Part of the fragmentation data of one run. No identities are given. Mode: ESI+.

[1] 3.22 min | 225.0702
ions = [(120.0439,96),(144.0426,105),(153.0452,96),(154.0483,123),(178.0520,111),(179.0622,1000),(180.0647,385),(197.0689,292),(207.0548,705),(225.0700,455)]

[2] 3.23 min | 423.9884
ions = [(183.1539,129),(247.0194,161),(257.0265,143),(287.0292,140),(289.0073,577),(293.0017,258),(301.0149,125),(307.0213,1000),(308.0255,172),(333.9948,208)]

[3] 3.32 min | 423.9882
ions = [(203.2314,97),(277.1588,111),(287.0114,116),(289.0092,577),(291.0086,145),(307.0217,1000),(308.0327,114),(309.0266,151),(320.9945,179),(333.9872,384)]

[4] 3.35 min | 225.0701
ions = [(138.0553,37),(152.0556,40),(170.0580,96),(171.0561,122),(179.0608,1000),(180.0640,210),(181.0694,36),(197.0741,166),(207.0555,271),(225.0687,232)]

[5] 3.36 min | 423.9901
ions = [(144.0351,100),(187.9816,134),(247.0070,176),(289.0107,462),(300.0238,89),(307.0213,1000),(309.0296,111),(331.9892,97),(333.9919,134),(396.6748,131)]

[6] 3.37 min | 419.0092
ions = [(174.0908,136),(211.0947,166),(289.0103,503),(290.0212,179),(294.9448,224),(301.0130,192),(307.0223,1000),(308.0257,240),(319.0359,211),(333.9919,221)]

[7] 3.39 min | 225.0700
ions = [(152.0507,31),(153.0490,35),(170.0634,41),(171.0557,26),(179.0614,1000),(180.0656,142),(197.0748,69),(207.0580,280),(208.0583,52),(225.0680,217)]

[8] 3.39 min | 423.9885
ions = [(67.0540,113),(70.0672,113),(173.9648,138),(206.9470,144),(223.0950,113),(289.0094,566),(293.0070,96),(307.0230,1000),(320.9967,121),(333.9869,149)]

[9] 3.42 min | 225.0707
ions = [(152.0499,59),(153.0474,30),(170.0596,27),(171.0587,36),(179.0619,1000),(180.0642,128),(197.0719,122),(207.0582,312),(208.0604,48),(225.0679,314)]

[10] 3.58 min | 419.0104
ions = [(280.9821,167),(289.0061,755),(290.0108,133),(291.0034,127),(295.0107,183),(298.9872,133),(307.0232,1000),(308.0250,254),(320.9997,136),(332.9857,201)]

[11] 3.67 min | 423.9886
ions = [(232.9504,125),(289.0135,578),(292.9961,159),(305.0171,128),(307.0217,1000),(308.0196,147),(309.0161,190),(320.9973,162),(332.9830,156),(333.9838,254)]

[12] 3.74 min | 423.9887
ions = [(169.1396,91),(224.9851,79),(289.0113,379),(300.0132,140),(307.0193,1000),(332.9776,76),(333.9858,145),(334.9883,118),(340.0398,76),(364.2091,84)]

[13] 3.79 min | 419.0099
ions = [(82.0765,92),(209.9870,117),(233.9571,96),(249.9565,172),(287.0186,101),(289.0082,1000),(307.0187,601),(308.0165,109),(309.0256,168),(333.9865,122)]

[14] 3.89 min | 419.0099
ions = [(249.9786,138),(250.9621,155),(267.9781,235),(273.9847,141),(276.9257,135),(289.0136,525),(290.0126,293),(305.0311,129),(307.0176,1000),(308.0278,349)]

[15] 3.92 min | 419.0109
ions = [(146.0614,113),(169.9691,115),(247.0192,107),(289.0098,489),(293.0008,141),(305.0237,113),(307.0196,1000),(308.0216,103),(332.9928,111),(333.9883,201)]

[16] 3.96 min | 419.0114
ions = [(249.9634,166),(274.9955,104),(282.9524,100),(289.0125,302),(307.0179,1000),(308.0180,106),(309.0257,172),(332.9793,155),(333.9918,164),(335.0002,104)]

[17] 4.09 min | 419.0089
ions = [(250.9618,115),(289.0110,1000),(290.0160,310),(293.0030,105),(305.0306,115),(307.0239,777),(308.0273,113),(321.0016,115),(332.9884,172),(335.9796,115)]

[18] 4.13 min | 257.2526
ions = [(89.0616,727),(159.0725,545),(160.0790,727),(172.0780,545),(175.0643,891),(186.0637,1000),(187.0562,527),(188.0775,873),(215.0661,509),(234.0408,563)]

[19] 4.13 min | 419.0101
ions = [(191.9787,116),(209.9887,116),(274.9935,116),(289.0129,468),(290.0109,409),(307.0210,1000),(308.0173,149),(319.0074,104),(333.9936,201),(376.9688,106)]

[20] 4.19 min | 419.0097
ions = [(146.0666,147),(224.9547,150),(265.0233,147),(286.9943,161),(289.0103,611),(305.0216,291),(307.0219,1000),(308.0231,216),(319.0178,233),(333.9826,193)]

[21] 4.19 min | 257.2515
ions = [(116.0481,164),(146.0590,212),(147.0645,549),(158.0611,119),(174.0568,137),(175.0642,1000),(176.0555,173),(188.0687,518),(198.0849,128),(200.0994,133)]

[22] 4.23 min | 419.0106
ions = [(191.9788,123),(209.9823,120),(275.0038,142),(289.0125,735),(290.0146,197),(293.0008,145),(305.0267,188),(307.0202,1000),(333.9936,216),(335.9768,161)]

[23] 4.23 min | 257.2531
ions = [(146.0628,312),(147.0620,173),(159.0645,93),(172.0697,111),(175.0633,1000),(186.0551,191),(188.0698,271),(198.0940,120),(200.0906,105),(252.9477,182)]

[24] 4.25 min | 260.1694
ions = [(146.0614,102),(147.0684,105),(159.0655,31),(174.0568,30),(175.0630,512),(176.0715,62),(186.0549,70),(188.0695,104),(189.0828,69),(260.1654,1000)]

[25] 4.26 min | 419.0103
ions = [(191.9669,149),(209.9808,223),(243.1615,117),(267.9784,247),(287.0157,162),(289.0074,841),(293.0097,225),(307.0209,1000),(308.0165,196),(333.9876,138)]

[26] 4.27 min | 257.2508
ions = [(92.0640,109),(146.0614,109),(147.0725,552),(175.0612,1000),(188.0743,326),(206.0853,155),(213.0796,109),(234.9533,109),(244.1324,109),(252.9447,146)]

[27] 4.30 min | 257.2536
ions = [(120.9742,216),(133.0498,136),(146.0612,403),(147.0644,392),(174.0829,136),(175.0647,1000),(186.0547,250),(188.0685,250),(202.1602,153),(252.9493,153)]

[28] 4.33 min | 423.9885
ions = [(143.1030,98),(169.9690,118),(289.0139,436),(290.0169,181),(307.0181,1000),(308.0204,120),(333.9904,304),(335.9875,113),(376.9892,120),(405.0199,86)]

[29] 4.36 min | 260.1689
ions = [(121.0655,41),(146.0614,207),(147.0670,64),(175.0639,511),(176.0709,109),(177.0803,46),(186.0606,176),(188.0705,293),(258.1482,155),(260.1651,1000)]

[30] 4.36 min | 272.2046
ions = [(159.0677,496),(160.0682,66),(170.0937,48),(172.0790,217),(173.0791,58),(175.0589,52),(184.0761,368),(185.0836,304),(270.1849,418),(272.2027,1000)]

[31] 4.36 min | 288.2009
ions = [(158.0633,134),(159.0679,175),(175.0649,158),(176.0629,147),(184.0779,209),(186.0941,156),(188.0687,147),(198.0934,149),(286.1818,326),(288.1977,1000)]

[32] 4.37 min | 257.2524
ions = [(129.0622,98),(146.0562,205),(147.0687,95),(175.0626,501),(186.0555,1000),(188.0715,176),(189.0840,69),(200.0724,176),(202.0919,95),(252.9473,156)]

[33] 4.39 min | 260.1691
ions = [(146.0537,68),(147.0683,87),(174.0555,51),(175.0633,510),(176.0693,100),(186.0541,356),(188.0745,57),(202.0880,53),(258.1458,129),(260.1678,1000)]

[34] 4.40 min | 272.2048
ions = [(159.0689,272),(160.0709,115),(168.0809,144),(172.0760,246),(182.0857,27),(184.0748,286),(185.0833,319),(186.0963,53),(270.1860,472),(272.2018,1000)]

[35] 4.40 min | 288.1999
ions = [(158.0612,158),(159.0672,412),(160.0706,255),(175.0665,196),(184.0715,97),(186.0832,114),(188.0687,95),(198.0888,110),(286.1830,378),(288.2000,1000)]

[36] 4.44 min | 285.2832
ions = [(72.0604,273),(159.0672,1000),(159.1450,247),(162.0553,383),(174.0571,383),(175.0646,344),(184.0716,390),(198.0928,922),(202.0946,299),(214.1326,273)]

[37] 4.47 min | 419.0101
ions = [(265.0240,110),(288.0208,103),(289.0137,455),(300.0095,96),(305.0242,117),(307.0205,1000),(308.0337,117),(319.0201,100),(320.9976,112),(322.0082,100)]

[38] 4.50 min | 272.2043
ions = [(146.0603,65),(159.0680,320),(160.0714,88),(172.0755,184),(173.0799,146),(175.0595,148),(184.0770,209),(185.0809,270),(270.1873,275),(272.2018,1000)]

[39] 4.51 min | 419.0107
ions = [(209.9840,218),(267.9766,173),(289.0108,658),(290.0182,151),(293.0083,167),(300.0021,142),(301.0186,130),(305.0224,206),(307.0252,1000),(333.9861,297)]

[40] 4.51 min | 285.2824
ions = [(94.0688,208),(158.0616,344),(159.0685,717),(160.0714,307),(162.0562,212),(163.0609,311),(172.0805,335),(175.0657,688),(184.0790,797),(198.0930,1000)]

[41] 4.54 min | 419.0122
ions = [(209.9838,179),(250.9704,165),(289.0165,879),(290.0005,223),(293.0107,168),(301.0102,176),(307.0221,1000),(308.0257,355),(333.9825,165),(334.9925,176)]

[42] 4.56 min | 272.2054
ions = [(159.0681,308),(160.0737,63),(168.0820,28),(172.0790,142),(173.0827,36),(184.0763,208),(185.0821,143),(186.0895,47),(270.1846,200),(272.2032,1000)]

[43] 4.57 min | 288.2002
ions = [(158.0613,35),(159.0675,211),(162.0561,62),(172.0781,36),(173.0860,38),(175.0622,173),(186.0777,43),(270.1838,42),(286.1829,146),(288.1963,1000)]

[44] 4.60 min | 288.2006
ions = [(147.0664,56),(159.0688,314),(160.0740,55),(162.0536,117),(172.0760,79),(175.0637,175),(186.0883,238),(188.0683,76),(286.1818,113),(288.1978,1000)]

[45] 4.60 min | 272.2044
ions = [(120.0437,62),(159.0707,194),(160.0708,75),(168.0796,44),(172.0784,142),(184.0771,256),(185.0833,164),(188.0773,74),(270.1898,207),(272.2005,1000)]

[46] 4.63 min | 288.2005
ions = [(159.0696,260),(162.0562,157),(172.0753,82),(175.0629,220),(176.0734,43),(186.0880,154),(187.0578,68),(188.0704,77),(286.1839,142),(288.1981,1000)]

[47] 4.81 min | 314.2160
ions = [(118.0686,130),(159.0679,199),(172.0753,157),(175.0590,211),(188.0714,268),(216.1023,149),(228.1591,123),(240.1452,161),(254.1627,126),(314.2135,1000)]

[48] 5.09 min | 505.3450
ions = [(107.0890,77),(111.0883,48),(135.1194,192),(136.1263,56),(153.1279,1000),(154.1299,79),(171.1370,644),(172.1388,79),(179.1730,50),(252.1546,50)]

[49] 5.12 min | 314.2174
ions = [(146.0583,293),(147.0691,207),(174.0589,317),(175.0617,1000),(176.0627,160),(188.0707,438),(189.0672,191),(245.1104,231),(263.1212,246),(296.3405,223)]

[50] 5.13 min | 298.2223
ions = [(158.0212,220),(159.0690,820),(172.0779,287),(176.0641,253),(184.0739,1000),(185.0843,340),(186.0899,527),(223.0946,193),(241.1441,173),(296.3364,187)]

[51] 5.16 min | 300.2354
ions = [(172.0805,113),(173.0797,85),(186.0604,126),(188.0777,76),(197.0548,72),(198.0941,83),(214.0766,76),(245.1196,87),(298.2201,117),(300.2341,1000)]

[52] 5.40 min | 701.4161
ions = [(211.1294,142),(315.1083,262),(316.1059,92),(333.1145,102),(357.1882,70),(409.2893,355),(410.2885,163),(503.2567,253),(555.3509,167),(701.4110,1000)]

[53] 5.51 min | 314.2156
ions = [(147.0650,164),(175.0614,415),(186.0609,107),(187.0567,107),(188.0727,110),(202.0886,154),(215.8433,144),(296.3282,234),(312.3593,97),(314.2157,1000)]

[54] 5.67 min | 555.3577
ions = [(136.1223,220),(211.1299,686),(239.1517,273),(251.0529,143),(307.2429,122),(357.1891,963),(358.1858,122),(385.2285,265),(409.2953,1000),(410.2967,539)]

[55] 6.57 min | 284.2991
ions = [(79.0561,220),(85.1009,227),(103.0906,267),(135.1130,267),(172.1620,273),(175.0633,360),(186.0566,1000),(187.0672,340),(188.0732,287),(212.0932,227)]

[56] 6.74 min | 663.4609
ions = [(383.1388,561),(439.1975,548),(440.2114,256),(495.2639,962),(496.2658,201),(497.2773,102),(551.3275,1000),(552.3312,365),(607.3870,239),(608.3970,201)]

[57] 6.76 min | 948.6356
ions = [(262.2335,21),(284.1602,44),(286.1803,1000),(287.1840,187),(288.1967,463),(289.2068,44)]

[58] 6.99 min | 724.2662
ions = [(333.0327,38),(359.0462,43),(667.2005,66),(683.2327,459),(684.2380,172),(685.2301,232),(685.4380,1000),(686.2321,53),(686.4386,375),(703.4329,38)]

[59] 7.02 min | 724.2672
ions = [(359.0503,38),(399.0805,35),(415.1110,50),(667.2069,73),(683.2365,524),(684.2381,214),(685.2309,212),(685.4404,1000),(686.2323,53),(686.4417,265)]

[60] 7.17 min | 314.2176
ions = [(69.0678,144),(174.0572,89),(175.0622,585),(176.0611,110),(186.0498,151),(188.0658,195),(240.1359,89),(312.1944,205),(312.3487,92),(314.2171,1000)]

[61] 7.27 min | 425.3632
ions = [(157.0295,78),(174.1414,66),(191.1763,75),(307.0200,63),(377.2544,63),(391.2856,114),(407.2954,69),(417.9896,72),(422.3666,102),(423.3286,1000)]

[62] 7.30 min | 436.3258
ions = [(177.0890,33),(324.1902,31),(329.1495,41),(375.1519,48),(380.2531,154),(395.2158,31),(406.2784,53),(407.2811,55),(425.3182,32),(436.3205,1000)]

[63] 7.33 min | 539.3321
ions = [(124.9392,38),(235.0363,39),(258.1557,32),(301.3163,35),(423.5057,32),(441.2193,106),(497.2771,1000),(498.2769,190),(515.3018,58),(536.3897,40)]

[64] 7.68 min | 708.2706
ions = [(299.0266,150),(333.0628,223),(417.1149,129),(433.1134,142),(651.2014,111),(667.2419,1000),(668.2422,311),(669.2369,529),(670.2359,150),(685.2428,158)]

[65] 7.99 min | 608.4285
ions = [(200.1441,656),(265.9617,781),(344.9688,844),(419.2395,625),(420.0099,1000),(537.4225,687),(605.5182,594),(606.4170,1000)]

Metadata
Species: Pseudomonas aeruginosa
Instrument: microTOF LC
Sample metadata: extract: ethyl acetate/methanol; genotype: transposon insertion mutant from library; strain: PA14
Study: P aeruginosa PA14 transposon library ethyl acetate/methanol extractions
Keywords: proteomics
